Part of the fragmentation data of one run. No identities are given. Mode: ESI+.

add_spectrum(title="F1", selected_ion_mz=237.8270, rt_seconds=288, mz_values=np.array([103.053, 112.086, 115.086, 120.080, 121.083, 126.102, 130.096, 144.044, 154.097, 159.092, 166.088, 188.150, 221.160, 225.171]), intensity_values=np.array([8, 27, 11, 100, 10, 26, 8, 12, 9, 8, 8, 39, 21, 14]))

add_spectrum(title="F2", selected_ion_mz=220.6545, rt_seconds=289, mz_values=np.array([106.998, 108.054, 118.064, 120.054, 120.080, 134.956, 144.045, 145.076, 146.059, 172.131, 174.080, 176.117, 177.137, 191.116]), intensity_values=np.array([18, 100, 30, 10, 22, 14, 34, 12, 36, 14, 13, 16, 11, 11]))

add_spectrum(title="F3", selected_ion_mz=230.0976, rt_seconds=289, mz_values=np.array([96.043, 96.079, 108.080, 109.064, 110.059, 110.095, 111.098, 136.075, 138.091, 139.094, 154.086, 156.101, 184.096, 197.108]), intensity_values=np.array([14, 4, 5, 5, 3, 29, 3, 4, 100, 10, 3, 10, 16, 3]))

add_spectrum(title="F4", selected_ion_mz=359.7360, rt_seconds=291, mz_values=np.array([98.070, 112.086, 115.085, 120.080, 126.102, 166.086, 230.165, 239.187, 253.166, 256.213, 284.207, 286.205, 286.707, 359.740]), intensity_values=np.array([2, 3, 2, 6, 4, 4, 2, 2, 2, 3, 2, 27, 9, 100]))

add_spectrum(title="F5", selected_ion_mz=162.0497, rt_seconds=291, mz_values=np.array([116.049, 117.056, 118.064, 119.068, 144.044, 145.047]), intensity_values=np.array([100, 39, 56, 4, 28, 2]))

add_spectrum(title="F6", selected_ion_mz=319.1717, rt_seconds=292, mz_values=np.array([98.070, 99.074, 100.075, 103.053, 118.064, 120.080, 121.064, 128.070, 131.049, 140.081, 180.102, 202.123, 262.144, 319.176]), intensity_values=np.array([100, 5, 18, 9, 6, 33, 26, 7, 7, 11, 8, 10, 32, 26]))

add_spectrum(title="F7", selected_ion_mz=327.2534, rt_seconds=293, mz_values=np.array([114.091, 138.066, 140.081, 142.086, 171.149, 172.152, 181.072, 185.165, 199.144, 213.166, 230.198, 267.145, 310.150, 312.228]), intensity_values=np.array([100, 51, 21, 87, 95, 12, 18, 18, 42, 18, 30, 76, 14, 50]))

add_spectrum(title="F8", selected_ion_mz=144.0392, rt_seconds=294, mz_values=np.array([103.054, 105.043, 115.054, 116.049, 116.910, 117.058, 118.062, 119.067, 127.065, 128.060, 129.067, 130.061, 131.047, 134.921]), intensity_values=np.array([100, 19, 17, 47, 9, 6, 11, 6, 8, 8, 13, 6, 30, 7]))

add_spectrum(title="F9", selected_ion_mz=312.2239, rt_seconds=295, mz_values=np.array([98.070, 110.070, 112.084, 114.053, 114.091, 117.069, 120.080, 123.090, 128.070, 145.064, 146.059, 154.061, 198.149, 221.201]), intensity_values=np.array([100, 36, 23, 39, 57, 25, 27, 28, 84, 36, 26, 23, 63, 38]))

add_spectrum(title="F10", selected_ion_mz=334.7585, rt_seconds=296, mz_values=np.array([100.075, 114.090, 115.094, 131.129, 142.086, 143.089, 185.165, 186.168, 213.161, 214.164, 230.197, 326.245, 327.248, 334.763]), intensity_values=np.array([5, 100, 6, 5, 80, 7, 37, 4, 45, 5, 17, 40, 7, 12]))

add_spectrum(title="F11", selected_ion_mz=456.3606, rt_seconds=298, mz_values=np.array([114.091, 131.128, 142.086, 174.086, 185.165, 213.160, 230.198, 326.244, 327.248, 334.763, 335.264, 343.282, 344.283, 456.365]), intensity_values=np.array([74, 9, 65, 9, 29, 26, 12, 46, 8, 100, 47, 97, 24, 84]))

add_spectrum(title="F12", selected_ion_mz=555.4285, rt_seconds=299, mz_values=np.array([114.091, 128.072, 142.086, 213.159, 255.095, 287.070, 326.245, 327.135, 334.764, 335.262, 343.284, 456.365, 497.132, 555.429]), intensity_values=np.array([29, 17, 55, 43, 21, 22, 35, 18, 45, 17, 23, 26, 100, 53]))

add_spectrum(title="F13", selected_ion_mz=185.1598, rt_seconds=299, mz_values=np.array([97.966, 98.070, 100.074, 108.080, 115.052, 116.048, 117.071, 126.966, 128.067, 138.088, 141.070, 143.071, 144.047, 153.060]), intensity_values=np.array([52, 100, 26, 27, 50, 21, 35, 20, 19, 21, 47, 21, 19, 23]))

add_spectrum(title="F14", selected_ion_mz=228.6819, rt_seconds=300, mz_values=np.array([96.043, 110.096, 136.076, 138.091, 139.094, 142.067, 154.086, 156.101, 168.046, 182.081, 184.059, 184.097, 186.059, 227.119]), intensity_values=np.array([9, 22, 14, 100, 11, 38, 19, 19, 19, 42, 9, 57, 12, 33]))

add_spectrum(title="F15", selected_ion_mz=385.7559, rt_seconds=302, mz_values=np.array([114.090, 142.086, 185.165, 192.102, 213.160, 230.197, 270.192, 326.244, 327.248, 334.764, 343.281, 344.284, 383.275, 385.760]), intensity_values=np.array([40, 43, 30, 6, 39, 9, 7, 56, 10, 7, 100, 18, 7, 29]))

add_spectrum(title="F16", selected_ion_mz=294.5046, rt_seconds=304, mz_values=np.array([102.066, 115.085, 124.079, 126.102, 130.064, 130.079, 133.085, 139.086, 159.092, 188.070, 232.825, 233.832, 279.173, 288.839]), intensity_values=np.array([41, 33, 39, 32, 53, 36, 79, 31, 92, 100, 33, 37, 35, 36]))

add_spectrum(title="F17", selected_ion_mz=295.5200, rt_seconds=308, mz_values=np.array([112.086, 115.086, 128.070, 130.065, 159.092, 188.071, 195.803, 232.826, 233.832, 234.165, 238.168, 263.184, 279.197, 293.149]), intensity_values=np.array([29, 23, 35, 33, 100, 80, 49, 36, 94, 26, 24, 30, 23, 30]))

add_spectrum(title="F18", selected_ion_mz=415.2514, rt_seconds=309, mz_values=np.array([101.059, 142.085, 182.049, 205.098, 248.096, 266.107, 267.110, 297.076, 322.215, 322.719, 328.072, 412.129, 413.130, 415.256]), intensity_values=np.array([8, 6, 37, 5, 10, 62, 15, 5, 22, 8, 20, 37, 14, 100]))

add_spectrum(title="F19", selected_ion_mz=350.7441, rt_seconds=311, mz_values=np.array([98.069, 114.090, 118.068, 154.061, 159.091, 172.042, 188.071, 256.010, 305.050, 307.064, 332.041, 333.044, 335.172, 347.198]), intensity_values=np.array([26, 36, 30, 54, 28, 100, 24, 49, 27, 25, 34, 28, 25, 27]))

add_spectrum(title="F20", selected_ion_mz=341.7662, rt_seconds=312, mz_values=np.array([100.111, 101.114, 114.091, 128.106, 142.086, 156.102, 185.165, 199.180, 213.161, 227.175, 230.197, 326.247, 340.260, 341.771]), intensity_values=np.array([100, 7, 60, 29, 46, 19, 21, 13, 23, 18, 16, 12, 27, 18]))

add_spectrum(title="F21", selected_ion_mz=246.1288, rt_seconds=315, mz_values=np.array([100.038, 101.022, 102.026, 103.054, 130.064, 145.075, 146.117, 155.062, 168.102, 170.071, 172.087, 186.113, 198.066, 243.088]), intensity_values=np.array([80, 100, 6, 8, 9, 6, 8, 6, 15, 9, 31, 5, 23, 11]))

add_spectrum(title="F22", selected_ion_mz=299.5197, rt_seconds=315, mz_values=np.array([98.071, 112.085, 130.065, 144.044, 159.092, 168.066, 188.071, 216.159, 224.127, 238.820, 252.123, 253.166, 271.109, 283.143]), intensity_values=np.array([19, 14, 26, 22, 29, 100, 21, 18, 12, 15, 15, 12, 13, 29]))

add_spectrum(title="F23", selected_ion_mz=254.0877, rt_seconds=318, mz_values=np.array([105.044, 106.039, 108.055, 109.058, 116.049, 132.055, 154.065, 166.065, 181.076, 182.083, 183.091, 208.087, 210.102, 226.098]), intensity_values=np.array([2, 4, 100, 6, 3, 5, 3, 2, 8, 2, 6, 10, 12, 2]))

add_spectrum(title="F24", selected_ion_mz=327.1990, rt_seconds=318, mz_values=np.array([128.081, 159.092, 188.070, 227.816, 254.092, 265.177, 265.845, 269.177, 269.847, 281.148, 307.855, 310.704, 323.200, 327.203]), intensity_values=np.array([4, 12, 8, 3, 24, 49, 4, 12, 5, 4, 4, 3, 3, 100]))

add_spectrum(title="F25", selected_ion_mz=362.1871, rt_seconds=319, mz_values=np.array([97.027, 133.085, 144.077, 144.101, 158.117, 159.092, 188.070, 194.118, 252.124, 320.169, 330.154, 359.182, 359.687, 362.192]), intensity_values=np.array([17, 6, 10, 11, 6, 8, 10, 5, 17, 5, 18, 8, 7, 100]))

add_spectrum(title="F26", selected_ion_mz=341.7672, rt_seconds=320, mz_values=np.array([100.111, 114.090, 133.085, 142.086, 159.091, 185.165, 188.071, 213.160, 241.079, 267.059, 285.069, 309.081, 326.245, 335.863]), intensity_values=np.array([94, 100, 54, 78, 37, 41, 28, 38, 30, 60, 48, 67, 42, 33]))

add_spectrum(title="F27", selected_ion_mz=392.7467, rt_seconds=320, mz_values=np.array([99.043, 111.043, 133.085, 138.066, 144.077, 149.023, 151.057, 159.091, 188.071, 286.206, 347.168, 379.245, 379.747, 391.189]), intensity_values=np.array([48, 26, 100, 20, 22, 23, 23, 30, 27, 45, 19, 97, 50, 21]))

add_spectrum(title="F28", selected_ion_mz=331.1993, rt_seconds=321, mz_values=np.array([112.086, 159.092, 188.071, 254.093, 269.177, 269.849, 270.184, 286.207, 290.193, 294.865, 304.857, 305.190, 327.204, 331.204]), intensity_values=np.array([17, 41, 27, 30, 54, 54, 18, 30, 46, 17, 52, 28, 19, 100]))

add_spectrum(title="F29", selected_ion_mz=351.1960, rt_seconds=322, mz_values=np.array([100.111, 101.114, 114.091, 128.106, 142.085, 156.102, 185.165, 199.180, 227.175, 230.198, 241.191, 340.262, 343.281, 348.777]), intensity_values=np.array([100, 6, 24, 41, 25, 29, 7, 16, 14, 11, 6, 8, 37, 9]))

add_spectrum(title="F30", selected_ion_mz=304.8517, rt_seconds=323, mz_values=np.array([112.086, 126.102, 144.044, 159.091, 188.071, 205.097, 228.166, 230.165, 242.830, 253.165, 286.206, 286.708, 290.193, 304.856]), intensity_values=np.array([53, 22, 14, 52, 33, 12, 13, 12, 14, 12, 100, 29, 66, 58]))

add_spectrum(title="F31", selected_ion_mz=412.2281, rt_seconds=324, mz_values=np.array([99.044, 133.085, 159.092, 188.071, 205.096, 263.151, 290.170, 319.193, 319.694, 378.238, 378.739, 382.709, 383.211, 412.232]), intensity_values=np.array([3, 6, 9, 7, 3, 4, 3, 35, 11, 10, 3, 10, 5, 100]))

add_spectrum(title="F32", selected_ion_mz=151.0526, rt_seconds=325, mz_values=np.array([95.048, 102.048, 103.054, 104.060, 105.045, 105.068, 115.052, 125.079, 131.048, 134.020, 135.026, 135.062, 136.032, 138.032]), intensity_values=np.array([12, 6, 100, 18, 14, 8, 4, 3, 9, 3, 34, 3, 14, 3]))

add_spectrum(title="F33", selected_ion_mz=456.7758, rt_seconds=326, mz_values=np.array([112.087, 286.204, 348.778, 349.280, 372.238, 379.245, 379.748, 380.250, 392.254, 392.758, 433.779, 434.280, 437.251, 446.770]), intensity_values=np.array([17, 17, 37, 19, 13, 100, 51, 13, 22, 12, 32, 15, 13, 12]))

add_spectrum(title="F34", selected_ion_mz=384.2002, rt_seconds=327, mz_values=np.array([102.066, 114.091, 124.080, 133.085, 142.086, 155.099, 177.112, 185.165, 188.070, 213.159, 255.077, 293.195, 326.245, 384.205]), intensity_values=np.array([40, 17, 26, 100, 17, 15, 33, 16, 12, 22, 10, 32, 27, 47]))

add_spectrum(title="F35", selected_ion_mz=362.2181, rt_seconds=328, mz_values=np.array([133.084, 138.065, 159.091, 160.021, 183.087, 215.117, 239.029, 241.043, 267.023, 285.135, 301.130, 342.055, 343.056, 344.135]), intensity_values=np.array([24, 100, 18, 22, 19, 21, 61, 42, 24, 17, 68, 69, 23, 21]))

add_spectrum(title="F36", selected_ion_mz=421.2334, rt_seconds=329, mz_values=np.array([159.092, 188.071, 205.097, 292.206, 292.707, 306.204, 328.200, 355.720, 385.245, 385.747, 386.248, 399.243, 399.744, 421.238]), intensity_values=np.array([7, 6, 3, 20, 7, 6, 2, 3, 100, 41, 10, 14, 6, 58]))

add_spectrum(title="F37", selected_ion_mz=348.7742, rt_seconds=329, mz_values=np.array([100.111, 114.090, 128.106, 142.086, 156.101, 185.165, 199.180, 213.160, 227.177, 244.213, 326.245, 340.261, 343.283, 348.778]), intensity_values=np.array([100, 23, 21, 19, 15, 14, 8, 12, 10, 5, 6, 12, 13, 12]))

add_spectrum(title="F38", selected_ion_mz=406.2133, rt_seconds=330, mz_values=np.array([131.048, 133.085, 144.076, 166.090, 175.118, 177.112, 230.117, 299.196, 392.235, 392.736, 400.224, 403.208, 404.229, 406.218]), intensity_values=np.array([5, 5, 6, 3, 3, 3, 3, 3, 12, 6, 5, 3, 9, 100]))

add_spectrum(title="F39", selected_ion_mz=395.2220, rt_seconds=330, mz_values=np.array([133.085, 144.076, 159.092, 166.090, 177.112, 188.071, 188.102, 299.213, 299.715, 300.203, 300.706, 392.253, 392.754, 393.244]), intensity_values=np.array([100, 56, 31, 43, 38, 30, 21, 26, 21, 37, 19, 91, 67, 96]))

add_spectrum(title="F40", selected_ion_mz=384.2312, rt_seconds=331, mz_values=np.array([102.066, 112.086, 114.090, 124.080, 133.085, 142.086, 146.093, 155.098, 177.112, 185.165, 213.159, 326.245, 378.732, 384.236]), intensity_values=np.array([42, 6, 9, 35, 100, 11, 15, 17, 26, 9, 10, 18, 8, 7]))

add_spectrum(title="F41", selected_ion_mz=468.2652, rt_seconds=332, mz_values=np.array([112.086, 133.086, 188.070, 215.109, 244.095, 255.103, 348.780, 379.244, 379.746, 380.163, 464.767, 465.267, 465.772, 468.269]), intensity_values=np.array([32, 50, 42, 29, 30, 100, 28, 66, 35, 39, 76, 45, 31, 79]))

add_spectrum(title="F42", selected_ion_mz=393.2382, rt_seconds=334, mz_values=np.array([112.086, 115.086, 159.092, 188.070, 199.119, 205.097, 244.163, 284.207, 300.203, 300.704, 301.205, 329.230, 379.246, 393.243]), intensity_values=np.array([2, 1, 4, 6, 2, 2, 3, 2, 24, 7, 1, 1, 2, 100]))

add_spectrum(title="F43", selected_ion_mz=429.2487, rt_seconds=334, mz_values=np.array([133.085, 144.077, 159.092, 188.070, 205.097, 280.173, 286.206, 336.214, 336.715, 379.246, 379.746, 392.254, 408.239, 429.253]), intensity_values=np.array([6, 4, 5, 7, 4, 4, 4, 18, 8, 15, 6, 5, 5, 100]))

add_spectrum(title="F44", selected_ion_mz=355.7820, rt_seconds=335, mz_values=np.array([100.111, 101.114, 114.091, 128.106, 142.086, 156.101, 199.181, 227.175, 230.198, 241.191, 308.128, 354.133, 354.275, 355.786]), intensity_values=np.array([100, 6, 6, 36, 5, 29, 12, 10, 7, 6, 12, 24, 11, 9]))

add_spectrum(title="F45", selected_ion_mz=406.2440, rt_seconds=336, mz_values=np.array([102.066, 124.080, 133.086, 146.093, 155.099, 159.092, 177.112, 199.126, 221.139, 362.730, 370.165, 371.242, 371.743, 379.245]), intensity_values=np.array([47, 35, 100, 12, 26, 7, 35, 7, 7, 12, 8, 11, 8, 9]))

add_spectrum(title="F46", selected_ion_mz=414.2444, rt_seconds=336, mz_values=np.array([133.085, 144.076, 166.089, 177.112, 188.070, 188.104, 299.213, 379.245, 392.253, 392.754, 393.255, 412.139, 412.173, 414.248]), intensity_values=np.array([28, 17, 8, 9, 11, 9, 25, 8, 100, 40, 8, 8, 7, 22]))

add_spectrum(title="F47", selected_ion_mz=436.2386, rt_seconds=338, mz_values=np.array([133.085, 144.076, 166.091, 177.112, 188.103, 221.139, 391.245, 400.251, 400.752, 414.248, 414.750, 415.250, 434.246, 436.244]), intensity_values=np.array([100, 55, 40, 41, 25, 17, 17, 90, 41, 75, 38, 18, 74, 41]))

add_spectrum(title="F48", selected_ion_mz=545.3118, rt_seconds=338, mz_values=np.array([133.085, 177.113, 213.160, 326.244, 327.248, 341.044, 378.731, 379.244, 385.247, 385.748, 421.238, 421.738, 436.242, 543.124]), intensity_values=np.array([31, 11, 13, 100, 21, 18, 8, 14, 14, 8, 24, 10, 10, 10]))

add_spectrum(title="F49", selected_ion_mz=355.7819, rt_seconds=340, mz_values=np.array([100.111, 101.115, 114.091, 128.106, 142.086, 156.102, 185.165, 199.180, 213.160, 227.178, 244.213, 340.260, 354.278, 355.786]), intensity_values=np.array([100, 7, 13, 34, 9, 21, 9, 9, 5, 11, 8, 12, 8, 13]))

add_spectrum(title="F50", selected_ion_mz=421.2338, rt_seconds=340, mz_values=np.array([215.106, 232.133, 250.144, 251.147, 274.071, 292.206, 355.721, 385.246, 385.747, 390.155, 399.244, 406.198, 407.182, 421.238]), intensity_values=np.array([20, 34, 79, 12, 11, 22, 13, 100, 47, 14, 14, 11, 43, 46]))

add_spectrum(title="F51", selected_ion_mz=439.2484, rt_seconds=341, mz_values=np.array([133.085, 144.076, 166.090, 177.112, 188.103, 379.245, 391.247, 400.251, 400.751, 414.750, 435.252, 435.753, 436.244, 436.745]), intensity_values=np.array([100, 89, 76, 60, 36, 22, 25, 74, 63, 22, 26, 27, 52, 41]))

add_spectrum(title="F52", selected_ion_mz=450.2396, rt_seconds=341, mz_values=np.array([102.066, 124.081, 133.085, 159.092, 177.112, 188.103, 302.150, 319.211, 405.242, 412.252, 412.752, 441.235, 441.738, 450.244]), intensity_values=np.array([8, 6, 25, 7, 11, 5, 8, 5, 6, 10, 8, 8, 7, 100]))

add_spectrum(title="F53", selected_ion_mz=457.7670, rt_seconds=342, mz_values=np.array([133.085, 144.077, 166.090, 177.112, 188.070, 188.104, 364.733, 379.246, 379.746, 413.242, 437.757, 439.273, 439.774, 457.772]), intensity_values=np.array([51, 25, 20, 24, 19, 18, 14, 66, 27, 15, 18, 29, 17, 100]))

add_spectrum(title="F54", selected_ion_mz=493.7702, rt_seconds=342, mz_values=np.array([133.085, 325.226, 367.245, 378.728, 379.245, 379.747, 405.762, 428.246, 431.229, 432.234, 443.765, 455.206, 492.255, 493.775]), intensity_values=np.array([3, 3, 10, 4, 11, 4, 3, 3, 32, 7, 4, 4, 100, 28]))

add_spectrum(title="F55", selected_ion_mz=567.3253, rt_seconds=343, mz_values=np.array([133.086, 299.213, 313.213, 392.253, 392.755, 393.256, 406.251, 406.753, 428.246, 428.747, 429.248]), intensity_values=np.array([3, 7, 3, 57, 24, 6, 7, 4, 100, 45, 9]))

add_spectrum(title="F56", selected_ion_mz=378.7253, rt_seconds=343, mz_values=np.array([115.086, 159.092, 170.092, 188.071, 205.097, 220.142, 229.148, 233.163, 256.166, 285.690, 286.192, 286.696, 300.203, 378.730]), intensity_values=np.array([3, 7, 3, 9, 4, 8, 26, 3, 3, 38, 11, 3, 4, 100]))

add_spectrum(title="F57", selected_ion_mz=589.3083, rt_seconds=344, mz_values=np.array([133.085, 177.112, 239.149, 283.175, 299.213, 392.253, 392.754, 393.257, 406.251, 406.751, 428.246, 428.748, 429.248, 589.310]), intensity_values=np.array([39, 10, 4, 3, 4, 54, 29, 5, 6, 4, 100, 46, 17, 5]))

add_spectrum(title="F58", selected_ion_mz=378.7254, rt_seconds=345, mz_values=np.array([100.074, 115.086, 159.092, 170.092, 188.071, 195.150, 205.097, 220.142, 229.148, 233.164, 285.690, 286.191, 300.203, 378.730]), intensity_values=np.array([2, 2, 6, 3, 9, 2, 3, 6, 22, 2, 36, 9, 3, 100]))

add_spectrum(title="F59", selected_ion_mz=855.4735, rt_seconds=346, mz_values=np.array([215.107, 232.134, 250.144, 251.147, 407.181, 408.182, 425.191, 426.195, 427.197, 766.471, 783.495, 784.498, 815.481, 855.477]), intensity_values=np.array([4, 9, 26, 11, 8, 7, 100, 61, 18, 5, 36, 15, 4, 34]))

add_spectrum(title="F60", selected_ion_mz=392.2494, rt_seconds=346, mz_values=np.array([114.090, 120.081, 142.086, 185.164, 188.070, 200.038, 213.160, 326.243, 343.283, 347.174, 358.111, 379.232, 389.185, 390.189]), intensity_values=np.array([67, 13, 100, 25, 14, 22, 52, 68, 15, 19, 13, 21, 16, 17]))

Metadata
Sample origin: Photorhabdus or Xenorhabdus
Mass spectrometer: impact
Study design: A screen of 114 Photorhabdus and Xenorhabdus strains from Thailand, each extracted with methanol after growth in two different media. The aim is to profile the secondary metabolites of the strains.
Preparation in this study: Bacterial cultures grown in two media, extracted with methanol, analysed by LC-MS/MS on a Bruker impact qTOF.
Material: bacterial culture extract
Method: Bruker impact qTOF LC-MS/MS
Extract: methanol
Title: PhotoXeno Thai screen
MassIVE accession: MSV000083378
